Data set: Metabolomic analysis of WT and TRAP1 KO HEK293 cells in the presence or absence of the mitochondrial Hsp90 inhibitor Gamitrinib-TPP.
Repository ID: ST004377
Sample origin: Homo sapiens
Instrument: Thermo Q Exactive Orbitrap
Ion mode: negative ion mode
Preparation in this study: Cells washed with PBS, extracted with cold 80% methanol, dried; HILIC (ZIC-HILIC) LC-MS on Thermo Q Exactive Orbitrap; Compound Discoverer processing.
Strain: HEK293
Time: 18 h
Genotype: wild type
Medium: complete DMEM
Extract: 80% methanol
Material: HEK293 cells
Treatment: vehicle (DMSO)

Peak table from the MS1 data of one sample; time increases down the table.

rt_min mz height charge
10.82 86.025 1.5e5 -
10.82 328.081 1.5e5 -
10.82 99.009 1.4e5 -
10.82 371.072 1.4e5 -
10.82 431.027 1.0e5 -
10.82 338.895 8.0e4 -
10.82 391.886 4.2e4 -
10.82 248.054 3.4e4 -
10.84 313.113 2.2e5 -
10.84 321.050 1.4e5 -
10.84 217.083 1.1e5 -
10.84 392.883 1.0e5 -
10.84 166.975 1.0e5 -
10.84 278.950 9.2e4 -
10.84 293.081 7.2e4 -
10.84 154.015 6.9e4 -
10.84 220.991 6.7e4 -
10.84 155.071 5.8e4 -
10.84 488.986 5.5e4 -
10.86 316.115 3.0e5 -
10.86 135.945 1.8e5 -
10.86 429.030 1.3e5 -
10.86 140.072 1.2e5 -
10.86 212.936 1.1e5 -
10.86 246.020 9.5e4 -
10.86 78.959 8.1e4 -
10.86 297.883 7.9e4 -
10.86 233.103 6.0e4 -
10.86 103.004 3.6e4 -
10.88 204.020 2.7e5 -
10.88 318.938 2.1e5 -
10.88 110.899 1.8e5 -
10.88 140.035 1.6e5 -
10.88 118.970 1.3e5 -
10.88 174.954 1.2e5 -
10.88 299.880 7.1e4 -
10.88 376.896 6.7e4 -
10.88 126.905 5.3e4 -
10.88 385.975 5.1e4 -
10.90 320.935 3.0e5 -
10.90 108.902 2.8e5 -
10.90 201.077 1.9e5 -
10.90 211.001 1.8e5 -
10.90 237.125 1.4e5 -
10.90 154.881 1.2e5 -
10.90 276.953 1.1e5 -
10.90 110.001 1.0e5 -
10.90 378.894 9.4e4 -
10.90 206.017 9.3e4 -
10.90 264.973 9.2e4 -
10.90 152.937 8.6e4 -
10.90 229.083 8.5e4 -
10.90 322.932 8.3e4 -
10.90 254.882 8.1e4 -
10.90 290.906 7.7e4 -
10.90 135.020 6.1e4 -
10.90 254.962 6.1e4 -
10.90 96.967 5.8e4 -
10.90 137.941 4.6e4 -
10.90 168.836 4.2e4 -
10.90 164.035 4.0e4 -
10.92 167.023 4.3e5 -
10.92 150.887 3.3e5 -
10.92 152.884 3.3e5 -
10.92 95.025 2.2e5 -
10.92 169.020 1.7e5 -
10.92 266.804 1.6e5 -
10.92 210.842 1.5e5 -
10.92 208.845 1.3e5 -
10.92 212.840 1.0e5 -
10.92 284.775 8.7e4 -
10.92 286.772 8.0e4 -
10.92 190.039 7.8e4 -
10.92 316.026 7.6e4 -
10.92 336.909 7.5e4 -
10.92 358.126 6.6e4 -
10.92 272.795 6.5e4 -
10.92 282.778 6.4e4 -
10.92 206.049 5.9e4 -
10.92 120.020 5.6e4 -
10.92 436.852 5.3e4 -
10.92 298.028 5.2e4 -
10.92 168.914 5.0e4 -
10.92 209.938 4.9e4 -
10.94 268.801 2.7e5 -
10.94 299.025 2.0e5 -
10.94 270.798 1.9e5 -
10.94 203.056 1.4e5 -
10.94 216.046 1.3e5 -
10.94 132.043 1.1e5 -
10.94 218.049 8.4e4 -
10.94 126.936 8.3e4 -
10.94 252.884 7.9e4 -
10.94 411.088 7.9e4 -
10.94 273.101 4.6e4 -
10.94 133.992 4.1e4 -
10.94 173.057 4.0e4 -
10.94 405.108 3.8e4 -
10.96 131.957 1.8e5 -
10.96 226.002 7.5e4 -
